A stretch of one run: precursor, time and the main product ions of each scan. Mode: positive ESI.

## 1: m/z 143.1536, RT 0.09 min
59.060 74, 60.047 5, 84.079 47, 101.104 100, 102.087 16

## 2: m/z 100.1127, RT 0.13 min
53.040 4, 55.055 100, 83.083 75, 100.109 66

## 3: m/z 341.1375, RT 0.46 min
99.044 9, 100.049 3, 117.091 3, 118.095 4, 160.901 2, 176.873 2, 190.112 2, 233.138 1, 234.146 4, 243.024 2, 281.130 2, 305.215 2, 324.208 13, 341.137 100

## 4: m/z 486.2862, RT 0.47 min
55.057 2, 83.087 6, 100.114 61, 105.071 5, 121.066 2, 267.123 2, 387.182 17, 484.743 2, 486.285 100

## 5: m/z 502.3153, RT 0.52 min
88.114 100, 119.086 18, 135.081 4, 281.138 3, 415.213 35

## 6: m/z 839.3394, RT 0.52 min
425.138 39, 453.168 100, 839.343 12

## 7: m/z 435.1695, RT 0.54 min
119.086 20, 120.090 22, 121.094 6, 135.080 7, 136.084 9, 137.088 3, 165.032 2, 183.043 4, 229.002 9, 283.144 4, 284.150 3, 417.220 4, 418.222 100, 435.173 21

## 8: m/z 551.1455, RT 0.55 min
415.213 2, 453.166 100, 491.133 2, 551.138 15

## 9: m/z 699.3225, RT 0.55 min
243.113 4, 285.124 21, 415.216 4, 437.199 11, 438.192 2, 453.167 100, 455.167 6

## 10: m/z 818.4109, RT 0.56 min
119.086 11, 135.080 3, 267.123 2, 281.139 6, 387.181 30, 404.207 18, 415.212 100, 432.238 50, 818.411 27

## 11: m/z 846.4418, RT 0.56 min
119.086 15, 135.081 6, 281.139 14, 295.118 5, 397.202 5, 415.211 100, 432.238 49, 846.441 18

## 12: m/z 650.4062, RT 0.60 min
119.086 8, 135.082 3, 219.175 48, 235.184 2, 236.136 7, 236.173 3, 281.140 3, 415.212 34, 432.242 8, 437.194 13, 438.199 2, 453.169 7, 454.174 6, 650.406 100

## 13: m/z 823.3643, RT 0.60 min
409.163 30, 437.195 100, 453.169 4, 823.370 31

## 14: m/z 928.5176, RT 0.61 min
100.113 3, 415.212 5, 513.180 10, 514.180 11, 514.317 100, 868.365 3, 928.520 2

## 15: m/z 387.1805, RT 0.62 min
93.073 2, 105.071 46, 121.066 8, 129.056 3, 133.066 2, 175.016 18, 227.052 2, 231.078 2, 267.126 3, 275.068 5, 281.108 3, 331.132 45, 369.206 2, 387.186 100

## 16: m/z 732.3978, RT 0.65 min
113.061 4, 119.086 11, 135.082 3, 281.142 4, 301.166 7, 318.194 18, 318.300 50, 415.212 100, 432.239 56, 437.197 8, 438.195 6, 453.169 5, 612.141 2, 732.396 16

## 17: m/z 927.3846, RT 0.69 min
453.161 13, 513.180 100, 867.362 33, 927.382 53

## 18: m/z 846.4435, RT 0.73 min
119.086 11, 135.081 5, 281.139 11, 295.118 3, 397.202 4, 415.210 100, 432.237 32, 846.440 12

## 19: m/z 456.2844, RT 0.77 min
88.077 9, 88.114 42, 133.087 4, 177.112 3, 305.246 3, 327.208 6, 357.318 4, 375.328 13, 385.312 13, 393.336 4, 403.321 32, 421.333 38, 439.333 46, 456.287 100

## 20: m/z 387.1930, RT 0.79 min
83.051 5, 175.015 27, 227.048 2, 231.076 2, 257.058 3, 258.057 3, 275.070 9, 313.121 15, 314.123 44, 331.130 74, 352.284 2, 369.183 5, 370.186 64, 387.195 100

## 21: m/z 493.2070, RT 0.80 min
165.031 7, 175.018 8, 313.129 9, 331.129 32, 377.090 19, 387.197 15, 395.103 31, 433.159 25, 439.324 6, 451.166 92, 457.345 7, 475.368 6, 476.305 11, 493.213 100

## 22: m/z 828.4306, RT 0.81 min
119.087 12, 247.131 3, 263.128 18, 281.140 2, 397.201 83, 413.270 3, 414.229 100, 415.212 23, 432.234 6, 437.192 4, 438.197 4, 460.270 17, 768.410 2, 828.429 25

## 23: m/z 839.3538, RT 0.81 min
423.148 2, 424.156 3, 425.150 58, 425.240 2, 437.194 3, 453.168 100, 454.169 5, 455.175 8, 839.352 35

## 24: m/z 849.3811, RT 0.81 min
119.087 8, 120.089 4, 415.210 22, 416.216 51, 417.216 50, 418.220 19, 432.236 5, 433.244 11, 434.244 12, 435.166 100, 435.247 6, 437.195 54, 453.168 6, 849.382 37

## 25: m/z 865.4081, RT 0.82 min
437.195 20, 451.154 18, 451.210 100, 453.169 25, 865.416 43

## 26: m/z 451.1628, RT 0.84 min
147.021 2, 165.030 2, 175.016 7, 231.080 3, 275.066 2, 321.032 3, 331.131 26, 339.041 3, 377.092 12, 387.195 11, 395.103 32, 433.153 11, 434.182 3, 451.165 100

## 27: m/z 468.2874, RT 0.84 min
83.090 2, 100.113 25, 184.074 10, 283.178 2, 331.129 4, 369.182 2, 395.103 7, 414.344 2, 415.322 3, 433.155 2, 433.334 4, 451.167 17, 451.349 2, 468.290 100

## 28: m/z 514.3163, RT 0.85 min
55.058 3, 83.088 10, 100.114 91, 119.087 47, 133.066 2, 135.082 12, 281.140 12, 295.120 3, 397.203 3, 415.212 83, 512.683 3, 514.316 100

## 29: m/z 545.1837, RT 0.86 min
88.114 8, 425.150 2, 489.120 100, 545.183 83

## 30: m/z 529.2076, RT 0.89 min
100.114 2, 409.178 18, 430.233 3, 469.148 2, 473.147 100, 476.384 2, 529.211 46

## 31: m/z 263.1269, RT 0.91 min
82.999 33, 83.057 10, 95.051 13, 101.011 53, 101.952 9, 113.061 12, 133.065 41, 143.019 45, 143.056 100, 157.094 12, 203.041 10, 203.079 26, 203.114 58, 245.228 13

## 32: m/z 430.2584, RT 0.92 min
88.078 8, 88.114 34, 119.085 3, 133.065 51, 133.102 2, 251.128 41, 263.128 3, 279.122 9, 385.203 8, 395.189 3, 395.323 2, 412.276 2, 413.195 21, 430.255 100

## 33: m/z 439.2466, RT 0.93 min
83.052 4, 111.048 6, 119.086 100, 133.065 17, 214.956 5, 261.112 48, 305.140 6, 305.177 5, 361.318 4, 375.322 8, 385.308 18, 403.322 16, 421.328 16, 439.250 74

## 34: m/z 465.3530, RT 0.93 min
59.063 5, 305.231 5, 383.334 8, 387.341 10, 401.346 14, 405.167 32, 405.194 6, 405.349 6, 411.327 22, 419.346 5, 429.337 37, 447.348 51, 448.213 8, 465.359 100

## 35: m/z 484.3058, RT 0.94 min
83.088 3, 88.077 4, 88.113 15, 100.113 31, 133.065 8, 251.127 10, 385.202 2, 389.344 2, 403.356 11, 413.341 8, 431.353 16, 449.361 11, 467.372 13, 484.305 100

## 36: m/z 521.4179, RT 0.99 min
88.114 2, 184.072 3, 217.096 3, 218.106 3, 347.296 10, 448.176 5, 459.182 2, 461.183 3, 467.390 4, 485.392 4, 503.316 3, 503.404 9, 504.237 73, 521.419 100

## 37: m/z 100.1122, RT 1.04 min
53.042 4, 55.058 100, 83.088 66, 100.115 57

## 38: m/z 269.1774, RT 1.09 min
80.977 4, 97.107 4, 98.985 79, 100.989 100, 137.132 5, 155.048 9, 156.052 12, 157.049 20, 210.170 3, 211.114 6, 212.109 10, 213.116 30, 252.219 3, 269.180 53

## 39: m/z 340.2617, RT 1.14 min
74.098 95, 98.983 5, 100.114 8, 102.129 4, 133.071 4, 149.019 4, 322.178 3, 323.151 3, 323.178 2, 323.212 5, 323.229 2, 323.253 3, 323.266 5, 340.261 100

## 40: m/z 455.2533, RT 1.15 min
59.063 52, 100.113 2, 119.084 3, 335.146 2, 391.363 2, 397.207 5, 401.316 1, 401.347 3, 414.286 3, 419.353 5, 420.307 1, 437.366 5, 438.371 1, 455.253 100

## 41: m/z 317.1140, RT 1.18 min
95.085 8, 98.974 13, 196.915 19, 236.251 6, 246.227 15, 254.246 9, 256.963 97, 264.240 34, 268.194 6, 282.251 65, 299.273 11, 300.251 24, 300.267 9, 317.117 100

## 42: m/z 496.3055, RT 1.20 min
55.059 1, 83.088 3, 100.113 46, 119.087 3, 184.074 3, 185.077 2, 186.076 2, 263.128 5, 397.201 19, 461.361 1, 478.317 2, 496.311 100

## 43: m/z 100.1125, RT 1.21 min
53.042 3, 55.058 100, 83.088 69, 100.115 60

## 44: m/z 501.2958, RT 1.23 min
59.063 21, 120.090 1, 133.063 2, 203.141 1, 253.070 1, 277.217 1, 419.186 1, 433.117 1, 440.221 1, 456.286 1, 458.271 1, 465.368 3, 471.240 1, 501.296 100

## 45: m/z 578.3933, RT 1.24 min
104.108 2, 184.073 16, 502.330 8, 520.340 100, 578.393 14

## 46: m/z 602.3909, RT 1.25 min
104.107 2, 184.073 11, 526.328 7, 544.340 100, 602.393 14

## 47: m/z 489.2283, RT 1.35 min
59.063 27, 119.089 3, 133.065 2, 250.120 3, 375.113 2, 392.364 2, 416.217 2, 418.381 2, 431.180 5, 454.395 3, 471.343 3, 472.277 5, 487.659 2, 489.229 100

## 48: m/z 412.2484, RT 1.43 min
83.088 7, 88.112 4, 100.113 100, 251.184 4, 265.046 6, 313.156 5, 349.311 9, 359.298 16, 377.283 5, 377.309 19, 377.333 5, 395.314 15, 395.336 4, 412.249 92

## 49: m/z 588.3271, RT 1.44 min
83.087 2, 100.113 10, 105.072 2, 249.108 2, 277.217 1, 369.172 2, 383.148 1, 489.225 11, 491.452 3, 542.203 2, 543.201 5, 543.232 1, 571.380 1, 588.333 100

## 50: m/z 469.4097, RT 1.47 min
85.030 3, 245.228 3, 263.237 5, 291.233 18, 309.242 4, 331.335 4, 349.167 7, 349.347 10, 367.357 16, 397.348 14, 405.372 5, 415.358 94, 433.368 100, 451.379 15

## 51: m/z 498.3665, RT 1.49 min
86.098 4, 100.113 3, 104.108 17, 105.110 7, 125.000 6, 171.118 3, 184.074 100, 185.077 48, 186.078 38, 315.281 4, 399.252 3, 480.336 51, 496.759 3

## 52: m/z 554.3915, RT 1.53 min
104.108 2, 184.073 15, 478.329 8, 496.340 100, 554.394 14

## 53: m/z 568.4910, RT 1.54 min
100.114 30, 104.109 6, 146.982 4, 363.291 4, 433.371 2, 469.389 11, 496.342 2, 508.344 6, 509.263 100, 568.494 88

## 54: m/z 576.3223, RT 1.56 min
100.114 6, 165.030 5, 183.042 11, 184.070 4, 229.001 29, 379.110 8, 435.169 91, 459.257 7, 477.215 71, 496.422 4, 518.306 6, 518.326 4, 559.452 11, 576.323 100

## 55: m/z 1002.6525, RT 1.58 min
104.108 1, 459.247 1, 478.321 1, 496.341 8, 497.339 1, 518.318 7, 520.322 1, 534.293 9, 568.350 1, 754.968 1, 991.667 18, 992.669 2, 999.449 1, 1002.655 100

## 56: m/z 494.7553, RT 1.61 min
88.114 41, 165.026 30, 184.070 21, 229.005 54, 365.185 11, 379.105 23, 431.209 12, 435.175 100, 436.171 36, 476.403 14, 477.204 18, 477.228 38, 477.394 22, 478.210 68

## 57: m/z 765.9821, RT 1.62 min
104.108 2, 459.246 24, 518.324 100, 519.331 4, 765.986 24

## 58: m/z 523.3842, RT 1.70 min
86.098 4, 104.108 21, 105.111 6, 125.000 6, 166.062 2, 184.074 100, 185.077 32, 258.111 3, 340.294 6, 446.276 3, 505.350 57, 521.695 4

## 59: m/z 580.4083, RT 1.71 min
104.108 2, 184.074 11, 504.346 7, 522.357 100, 580.409 16

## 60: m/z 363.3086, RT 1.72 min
89.061 4, 89.067 6, 123.116 5, 133.086 13, 195.124 73, 198.976 4, 220.111 9, 242.949 4, 250.067 7, 281.184 10, 285.169 33, 303.157 8, 303.240 8, 363.308 100

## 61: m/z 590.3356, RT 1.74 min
100.113 5, 165.031 3, 183.041 9, 229.002 27, 379.108 10, 417.163 2, 435.170 100, 491.233 52, 590.337 73

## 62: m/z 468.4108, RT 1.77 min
89.061 14, 100.113 4, 133.086 21, 177.114 11, 195.122 3, 239.148 3, 283.175 100, 415.353 6, 433.364 4, 451.362 67

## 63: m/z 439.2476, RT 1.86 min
107.085 3, 119.087 3, 133.066 6, 135.081 8, 161.133 5, 207.102 8, 263.129 11, 305.176 9, 319.195 100, 379.217 13, 379.259 5, 403.342 3, 422.343 7, 439.248 96

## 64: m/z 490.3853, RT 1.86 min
100.114 44, 149.021 3, 221.145 3, 223.170 4, 249.190 4, 391.289 6, 401.349 2, 419.319 3, 437.336 10, 445.235 9, 455.363 8, 473.355 47, 488.845 2, 490.390 100

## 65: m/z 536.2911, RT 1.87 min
117.012 2, 147.021 3, 165.030 5, 183.043 10, 229.002 28, 379.109 5, 435.170 100, 483.380 2, 491.233 25, 501.392 7, 519.407 11, 536.291 21

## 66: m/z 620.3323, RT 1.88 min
100.113 9, 184.073 7, 195.043 2, 213.053 7, 259.013 15, 409.125 4, 465.181 78, 503.410 3, 504.286 3, 521.243 20, 521.420 5, 561.303 2, 620.341 100

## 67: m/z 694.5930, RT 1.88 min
100.114 12, 184.075 4, 279.233 2, 407.259 2, 510.356 1, 511.366 1, 515.403 1, 532.334 3, 559.463 3, 577.485 15, 579.534 44, 636.402 9, 677.483 2, 694.596 100

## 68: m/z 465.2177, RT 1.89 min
119.087 8, 213.053 26, 220.125 28, 223.147 9, 224.172 10, 235.150 100, 237.164 28, 259.017 32, 313.137 13, 331.147 57, 409.117 8, 412.328 18, 430.345 18, 448.353 44

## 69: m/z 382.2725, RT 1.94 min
55.057 9, 83.087 14, 88.114 12, 100.112 100, 102.127 9, 133.096 7, 227.134 5, 298.175 9, 322.181 9, 347.299 11, 365.228 14, 365.290 17, 365.309 19, 382.274 84

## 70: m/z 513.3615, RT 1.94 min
104.107 2, 184.072 6, 185.078 5, 186.077 4, 457.153 80, 460.379 2, 478.401 3, 495.353 8, 496.408 3, 513.365 100

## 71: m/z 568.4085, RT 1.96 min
104.108 2, 184.073 11, 492.343 7, 510.356 100, 568.408 14

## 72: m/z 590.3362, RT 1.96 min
100.113 6, 183.041 7, 229.003 21, 379.108 6, 435.170 100, 491.233 23, 590.337 73

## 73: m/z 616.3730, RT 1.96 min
89.064 14, 100.114 13, 133.086 34, 134.088 17, 383.174 12, 415.252 42, 416.254 77, 417.259 100, 451.212 15, 498.141 13, 517.254 23, 534.346 14, 557.163 17, 599.466 22

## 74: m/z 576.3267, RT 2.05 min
88.076 2, 88.114 25, 119.086 29, 133.065 7, 235.148 2, 263.128 13, 307.119 4, 397.201 13, 411.180 6, 433.154 6, 531.274 71, 576.325 100

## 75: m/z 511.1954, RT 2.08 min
104.108 5, 184.073 20, 185.077 4, 328.290 2, 455.136 58, 476.394 1, 492.336 1, 493.349 10, 511.199 100

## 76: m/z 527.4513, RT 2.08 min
89.062 7, 133.087 15, 134.091 5, 177.112 6, 184.073 4, 223.052 7, 224.057 4, 327.203 35, 328.207 36, 454.127 20, 471.114 4, 509.380 4, 510.189 100, 510.408 20

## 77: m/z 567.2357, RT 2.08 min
59.064 14, 319.193 2, 468.378 2, 507.281 4, 507.336 6, 509.237 3, 509.282 2, 509.348 3, 509.393 2, 526.241 3, 532.447 4, 549.443 3, 550.453 3, 567.238 100

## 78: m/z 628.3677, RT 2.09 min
97.076 9, 277.210 10, 295.228 51, 313.248 3, 415.260 6, 487.269 7, 531.257 3, 531.287 10, 546.352 12, 547.478 6, 575.468 10, 593.483 12, 611.494 20, 628.360 100

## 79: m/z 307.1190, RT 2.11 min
84.082 8, 97.077 8, 133.066 20, 135.079 7, 191.184 8, 206.089 9, 223.117 28, 224.097 12, 224.133 9, 224.170 6, 237.147 19, 263.014 10, 290.279 32, 307.117 100

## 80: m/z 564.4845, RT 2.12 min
100.113 17, 283.180 10, 305.248 6, 331.139 5, 339.251 7, 340.253 8, 397.309 14, 415.320 16, 433.331 31, 493.402 20, 511.412 16, 529.426 86, 547.272 11, 547.436 100

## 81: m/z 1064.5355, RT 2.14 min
531.272 16, 576.326 100, 1064.530 15

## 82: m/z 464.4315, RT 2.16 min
57.074 7, 88.114 81, 171.138 100, 223.172 10, 292.300 81, 310.309 55, 390.278 15, 401.343 11, 411.327 15, 429.325 7, 429.335 7, 446.301 40, 447.343 39, 464.429 88

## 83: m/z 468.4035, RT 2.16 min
100.114 8, 119.087 4, 175.147 3, 177.117 6, 283.173 17, 299.278 5, 303.267 4, 391.353 22, 397.343 17, 405.367 16, 414.340 4, 415.358 100, 433.367 86, 451.376 51

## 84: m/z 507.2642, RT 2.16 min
147.020 6, 321.027 17, 322.031 17, 377.090 29, 378.093 64, 433.154 12, 434.157 47, 490.220 100

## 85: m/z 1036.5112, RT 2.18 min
119.085 3, 307.118 2, 397.203 6, 411.180 2, 531.273 100, 548.299 43, 1036.506 43

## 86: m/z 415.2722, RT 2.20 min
119.086 3, 295.195 100, 355.217 14, 355.251 6

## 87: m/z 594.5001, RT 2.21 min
100.113 18, 277.217 4, 279.233 6, 436.248 6, 447.336 5, 463.385 5, 523.456 8, 541.441 4, 541.468 10, 553.440 5, 559.475 100, 576.461 10, 576.484 4, 577.485 21

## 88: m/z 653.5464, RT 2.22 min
59.063 8, 123.092 4, 184.072 2, 295.196 6, 296.198 5, 319.198 2, 337.198 2, 533.353 2, 535.459 2, 551.431 2, 552.435 12, 593.389 2, 593.408 3, 653.541 100

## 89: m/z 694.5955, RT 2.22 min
100.114 10, 184.071 1, 279.231 1, 377.198 1, 378.195 1, 405.370 1, 559.472 1, 573.419 3, 574.417 22, 577.479 3, 579.534 16, 633.450 2, 634.438 17, 694.598 100

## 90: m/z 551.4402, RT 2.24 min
59.065 3, 119.085 4, 120.091 3, 184.071 3, 295.195 93, 436.169 2, 491.239 2, 515.436 2, 533.451 3, 534.288 27, 551.436 100

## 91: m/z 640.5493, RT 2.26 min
100.113 6, 279.233 2, 391.355 2, 405.368 1, 435.352 1, 523.429 1, 541.440 1, 559.472 6, 577.483 13, 580.388 1, 595.496 3, 622.452 1, 623.472 1, 640.550 100

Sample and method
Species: Homo sapiens
Run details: clinical group: healthy control; method: reversed-phase LC-MS, positive mode, QTOF; material: plasma; treatment: peak exercise
Dataset: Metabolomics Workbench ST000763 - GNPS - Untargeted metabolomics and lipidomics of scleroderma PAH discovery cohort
